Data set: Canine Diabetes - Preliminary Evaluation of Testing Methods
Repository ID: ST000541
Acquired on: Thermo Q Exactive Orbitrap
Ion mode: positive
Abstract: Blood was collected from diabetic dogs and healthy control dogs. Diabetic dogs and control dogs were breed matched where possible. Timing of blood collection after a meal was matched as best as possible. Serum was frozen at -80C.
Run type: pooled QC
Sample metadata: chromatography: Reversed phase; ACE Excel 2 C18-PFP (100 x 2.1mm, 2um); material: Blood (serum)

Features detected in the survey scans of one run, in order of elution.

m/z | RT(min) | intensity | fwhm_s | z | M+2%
167.0739 | 0.77 | 1.6e5 | 2 | - | -
177.0995 | 0.77 | 1.0e5 | 2 | - | -
177.0067 | 0.78 | 3.4e5 | 2 | - | -
203.0334 | 0.78 | 1.2e5 | 20 | - | -
95.5230 | 0.78 | 1.7e5 | 2 | - | -
104.5281 | 0.78 | 1.4e5 | 2 | - | -
164.1279 | 0.78 | 1.2e5 | 2 | - | -
93.0546 | 0.78 | 1.2e5 | 9 | - | -
192.9790 | 0.78 | 1.2e5 | 2 | - | -
86.0600 | 0.79 | 9.0e5 | 3 | 1 | -
158.9611 | 0.79 | 8.8e5 | 64 | - | -
176.9715 | 0.79 | 2.8e5 | 63 | - | -
186.9559 | 0.79 | 2.7e5 | 64 | - | -
115.0864 | 0.82 | 1.6e5 | 2 | - | -
200.9953 | 0.83 | 3.3e5 | 49 | - | -
157.9736 | 0.83 | 2.5e5 | 65 | - | -
185.0229 | 0.83 | 2.1e5 | 53 | - | -
97.0284 | 0.84 | 3.7e5 | 66 | - | -
180.9895 | 0.84 | 2.1e5 | 64 | - | -
138.0523 | 0.84 | 4.9e5 | 2 | - | -
70.0651 | 0.84 | 4.3e5 | 2 | - | -
139.9632 | 0.84 | 3.8e5 | 65 | - | -
143.9585 | 0.84 | 1.6e5 | 65 | - | -
131.9740 | 0.84 | 1.4e5 | 64 | - | -
142.9619 | 0.84 | 1.4e5 | 22 | - | -
172.9770 | 0.84 | 1.3e5 | 64 | - | -
113.9636 | 0.88 | 5.7e5 | 65 | - | -
269.1835 | 0.88 | 2.2e5 | 1 | - | -
139.0670 | 0.88 | 1.8e5 | 2 | - | -
126.0546 | 0.88 | 1.3e5 | 8 | - | -
136.0925 | 0.89 | 3.7e5 | 2 | - | -
252.1738 | 0.89 | 2.6e5 | 1 | - | -
270.1355 | 0.89 | 1.2e5 | 2 | - | -
132.0767 | 0.89 | 6.7e5 | 2 | - | -
186.9805 | 0.89 | 2.7e5 | 65 | - | -
184.0577 | 0.89 | 1.6e5 | 2 | - | -
108.5363 | 0.89 | 2.5e5 | 23 | - | -
248.1538 | 0.89 | 2.1e5 | 1 | - | -
132.0034 | 0.90 | 1.8e5 | 65 | - | -
253.1264 | 0.90 | 1.1e5 | 3 | - | -
145.9539 | 0.90 | 1.1e5 | 64 | - | -
153.9556 | 0.90 | 1.4e5 | 65 | - | -
117.0849 | 0.91 | 2.5e5 | 2 | - | -
223.9878 | 0.91 | 1.6e5 | 66 | - | -
137.9867 | 0.91 | 1.3e5 | 65 | - | -
86.0600 | 0.91 | 8.8e5 | 2 | 1 | -
157.9928 | 0.91 | 1.2e5 | 40 | - | -
184.9851 | 0.91 | 6.3e5 | 65 | - | -
115.0631 | 0.91 | 4.9e5 | 2 | - | -
177.9794 | 0.91 | 2.6e5 | 60 | - | -
79.5195 | 0.91 | 1.4e5 | 43 | - | -
144.9999 | 0.91 | 1.0e5 | 66 | - | -
152.0218 | 0.92 | 2.2e5 | 4 | - | -
110.0086 | 0.92 | 1.4e5 | 66 | - | -
274.0824 | 0.94 | 3.6e5 | 2 | - | -
155.0537 | 0.95 | 1.1e5 | 2 | - | -
118.5168 | 0.95 | 4.2e5 | 2 | - | -
299.0586 | 0.95 | 1.3e5 | 2 | - | -
222.9943 | 0.95 | 1.0e5 | 2 | - | -
184.0997 | 0.95 | 1.0e5 | 2 | - | -
145.0493 | 0.95 | 1.3e5 | 71 | - | -
112.0321 | 1.01 | 7.7e5 | 3 | - | -
163.0132 | 1.01 | 3.1e5 | 3 | - | -
134.0267 | 1.02 | 4.7e5 | 3 | - | -
180.0321 | 1.02 | 4.5e5 | 3 | - | -
291.0436 | 1.02 | 1.7e5 | 2 | - | -
161.9945 | 1.02 | 1.1e5 | 2 | - | -
135.0347 | 1.02 | 5.8e5 | 3 | - | -
89.0294 | 1.02 | 3.6e5 | 3 | - | -
118.0320 | 1.02 | 2.0e5 | 2 | - | -
101.5275 | 1.03 | 1.4e5 | 65 | - | -
80.0495 | 1.06 | 5.3e5 | 3 | 1 | -
267.1366 | 1.06 | 3.6e5 | 2 | 1 | -
289.1184 | 1.06 | 1.0e5 | 4 | - | -
237.1260 | 1.08 | 1.7e5 | 2 | - | -
82.0263 | 1.09 | 1.9e5 | 66 | - | -
121.0962 | 1.16 | 2.2e5 | 2 | - | -
123.1030 | 1.16 | 1.3e5 | 2 | - | -
103.5203 | 1.20 | 1.1e5 | 3 | - | -
115.0284 | 1.20 | 2.8e5 | 3 | - | -
174.9912 | 1.20 | 1.5e5 | 3 | - | -
97.9913 | 1.21 | 1.3e5 | 65 | - | -
142.9619 | 1.21 | 1.2e5 | 16 | - | -
204.0975 | 1.22 | 5.6e5 | 2 | 1 | -
176.0132 | 1.24 | 1.2e5 | 66 | - | -
162.9973 | 1.25 | 3.1e5 | 64 | - | -
98.5121 | 1.27 | 3.6e5 | 11 | - | -
100.0327 | 1.27 | 4.2e5 | 65 | - | -
111.0391 | 1.27 | 3.9e5 | 15 | - | -
81.5206 | 1.28 | 7.0e5 | 64 | - | -
91.0274 | 1.28 | 6.1e5 | 65 | - | -
92.5223 | 1.28 | 2.4e5 | 64 | - | -
183.9883 | 1.28 | 1.7e5 | 64 | - | -
145.0350 | 1.29 | 2.1e5 | 43 | - | -
102.5354 | 1.29 | 1.3e5 | 37 | - | -
82.5371 | 1.29 | 1.9e5 | 16 | - | -
122.0191 | 1.30 | 4.9e5 | 65 | - | -
151.0347 | 1.30 | 1.9e5 | 64 | - | -
91.0244 | 1.30 | 1.2e5 | 64 | - | -
150.0139 | 1.30 | 4.6e5 | 65 | - | -
167.9768 | 1.30 | 1.5e5 | 65 | - | -
143.0394 | 1.30 | 1.1e5 | 20 | - | -
100.0291 | 1.32 | 1.1e5 | 64 | - | -
156.0419 | 1.36 | 1.1e5 | 51 | - | -
141.9776 | 1.36 | 1.5e5 | 65 | - | -
104.0528 | 1.37 | 6.1e5 | 3 | - | -
172.0399 | 1.38 | 1.4e5 | 3 | - | -
266.0172 | 1.39 | 1.0e5 | 3 | - | -
70.0125 | 1.40 | 7.1e5 | 66 | - | -
171.9916 | 1.41 | 3.7e5 | 66 | - | -
142.9617 | 1.42 | 1.1e5 | 3 | - | -
107.0702 | 1.44 | 1.8e5 | 4 | - | -
124.0968 | 1.45 | 1.4e5 | 3 | - | -
142.9619 | 1.48 | 1.1e5 | 4 | - | -
142.9613 | 1.52 | 1.1e5 | 2 | - | -
79.5195 | 1.53 | 1.3e5 | 12 | - | -
88.5248 | 1.54 | 1.3e5 | 65 | - | -
138.9858 | 1.55 | 1.1e5 | 65 | - | -
144.9919 | 1.57 | 1.3e5 | 64 | - | -
171.0136 | 1.57 | 5.1e5 | 3 | - | -
194.0296 | 1.57 | 1.6e5 | 3 | - | -
146.0102 | 1.57 | 1.5e5 | 3 | - | -
134.5025 | 1.58 | 3.4e5 | 3 | - | -
143.5077 | 1.58 | 1.2e5 | 3 | - | -
161.9689 | 1.60 | 1.9e5 | 65 | - | -
104.5233 | 1.61 | 1.3e5 | 3 | - | -
134.9867 | 1.64 | 1.7e5 | 65 | - | -
128.0191 | 1.69 | 4.5e5 | 65 | - | -
89.0710 | 1.72 | 1.1e5 | 5 | - | -
130.9653 | 1.73 | 5.1e5 | 66 | - | -
83.0216 | 1.73 | 2.8e5 | 53 | - | -
125.0025 | 1.73 | 1.8e5 | 65 | - | -
105.0032 | 1.73 | 1.7e5 | 34 | - | -
164.9478 | 1.73 | 1.6e5 | 63 | - | -
152.9972 | 1.73 | 1.5e5 | 34 | - | -
144.9609 | 1.73 | 1.3e5 | 34 | - | -
142.9618 | 1.74 | 1.1e5 | 19 | - | -
200.9719 | 1.75 | 1.2e5 | 66 | - | -
116.9661 | 1.76 | 4.8e5 | 65 | - | -
189.0187 | 1.76 | 2.5e5 | 3 | - | -
167.0370 | 1.76 | 1.4e5 | 3 | - | -
79.5195 | 1.77 | 1.3e5 | 9 | - | -
130.0497 | 1.78 | 5.5e5 | 3 | 1 | -
148.9758 | 1.78 | 7.4e5 | 65 | - | -
126.9980 | 1.80 | 2.7e5 | 65 | - | -
166.9862 | 1.80 | 1.5e5 | 30 | - | -
106.9919 | 1.80 | 1.4e5 | 65 | - | -
136.9530 | 1.81 | 7.9e5 | 64 | - | -
120.9807 | 1.81 | 7.1e5 | 34 | - | -
187.9639 | 1.81 | 1.2e5 | 64 | - | -
99.0033 | 1.81 | 2.3e5 | 64 | - | -
97.0076 | 1.81 | 1.1e5 | 65 | - | -
121.0719 | 1.83 | 1.4e5 | 4 | - | -
184.0998 | 1.84 | 1.1e5 | 2 | - | -
248.9912 | 1.84 | 4.3e5 | 8 | - | -
143.0099 | 1.84 | 1.3e5 | 3 | - | -
272.0071 | 1.85 | 2.6e5 | 8 | - | -
230.9801 | 1.85 | 1.7e5 | 2 | - | -
326.9935 | 1.85 | 1.3e5 | 2 | - | -
122.5100 | 1.85 | 6.4e5 | 8 | - | -
146.0144 | 1.85 | 6.3e5 | 8 | - | -
236.9978 | 1.85 | 4.6e5 | 7 | - | -
255.0088 | 1.85 | 2.5e5 | 7 | - | -
290.9814 | 1.85 | 1.8e5 | 7 | - | -
156.5143 | 1.85 | 1.6e5 | 6 | - | -
261.0084 | 1.85 | 1.4e5 | 3 | - | -
264.9637 | 1.86 | 2.7e5 | 7 | - | -
147.5090 | 1.86 | 2.1e5 | 8 | - | -
430.9949 | 1.86 | 2.0e5 | 4 | 2 | -
292.9583 | 1.86 | 3.2e5 | 7 | - | -
219.9932 | 1.86 | 2.5e5 | 5 | - | -
169.0357 | 1.86 | 1.4e5 | 2 | - | -
416.0130 | 1.86 | 1.3e5 | 2 | - | -
167.9967 | 1.86 | 1.1e5 | 4 | - | -
214.0032 | 1.87 | 3.4e5 | 5 | - | -
519.0213 | 1.87 | 1.6e5 | 3 | 2 | -
131.0220 | 1.87 | 6.2e5 | 4 | - | -
220.0315 | 1.87 | 2.6e5 | 4 | - | -
240.0965 | 1.87 | 2.0e5 | 4 | - | -
391.2836 | 1.87 | 1.8e5 | 3 | - | -
255.2312 | 1.87 | 1.4e5 | 73 | - | -
404.0339 | 1.87 | 4.3e5 | 3 | - | -
124.5075 | 1.87 | 1.5e5 | 2 | - | -
283.2625 | 1.87 | 1.2e5 | 31 | - | -
631.0055 | 1.88 | 1.4e5 | 3 | - | -
163.5233 | 1.88 | 1.1e5 | 1 | - | -
198.0504 | 1.88 | 1.0e5 | 1 | - | -
145.0225 | 1.88 | 8.7e5 | 4 | - | -
428.9771 | 1.88 | 5.9e5 | 3 | - | -
310.0166 | 1.88 | 4.9e5 | 3 | - | -
204.0190 | 1.88 | 3.7e5 | 5 | - | -
314.0398 | 1.88 | 3.3e5 | 3 | - | -
253.0651 | 1.88 | 3.3e5 | 4 | - | -
199.0425 | 1.88 | 3.2e5 | 3 | - | -
621.0531 | 1.88 | 3.0e5 | 3 | - | -
415.0392 | 1.88 | 2.1e5 | 3 | - | -
443.9917 | 1.88 | 1.6e5 | 3 | - | -
133.0315 | 1.88 | 1.5e5 | 3 | - | -
426.0174 | 1.88 | 1.5e5 | 2 | - | -
434.0034 | 1.88 | 1.1e5 | 2 | - | -
